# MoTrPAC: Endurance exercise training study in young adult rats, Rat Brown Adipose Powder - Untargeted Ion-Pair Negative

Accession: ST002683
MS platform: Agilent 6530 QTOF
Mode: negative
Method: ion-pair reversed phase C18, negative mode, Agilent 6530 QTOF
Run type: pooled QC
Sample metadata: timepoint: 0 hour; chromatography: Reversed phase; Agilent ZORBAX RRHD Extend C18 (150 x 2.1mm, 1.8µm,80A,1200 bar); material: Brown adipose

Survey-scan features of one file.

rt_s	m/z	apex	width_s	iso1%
993	571.854	2.3e4	84	-
994	1081.719	1.5e4	66	-
997	656.832	2.2e4	84	-
999	295.264	5.3e4	7	22
1002	401.899	1.7e4	84	-
1005	417.322	1.7e4	6	27
1005	59.015	1.6e4	25	-
1010	614.354	1.0e5	6	38
1010	551.359	6.1e4	6	34
1010	636.336	2.4e4	7	32
1010	721.314	1.3e4	6	41
1010	806.292	1.2e4	7	36
1010	891.268	8.8e3	7	48
1011	283.264	6.9e4	6	19
1015	577.374	1.1e4	7	41
1016	640.371	1.9e4	6	38
1023	283.265	3.0e6	7	17
1023	567.536	1.8e5	6	41
1023	368.242	1.2e5	7	21
1023	589.518	7.8e4	7	41
1023	671.521	1.3e4	5	42
1023	465.176	1.2e4	8	24
1024	365.268	1.1e5	7	23
1024	951.897	3.9e4	9	76
1024	450.245	1.7e4	7	24
1024	447.271	1.2e4	8	27
1028	593.552	1.2e4	7	45
1028	615.535	1.0e4	7	40
1029	309.281	5.7e5	8	23
1029	394.258	3.5e4	7	24
1029	391.284	3.0e4	7	25
1029	977.912	1.7e4	7	80
1029	619.567	1.2e4	6	36
1029	641.550	1.0e4	6	-
1035	409.311	1.1e4	6	28
1036	862.566	2.3e4	26	-
1038	463.289	1.0e4	7	30
1040	861.561	4.9e4	26	-
1040	946.539	1.1e4	27	-
1045	297.280	3.2e4	6	20
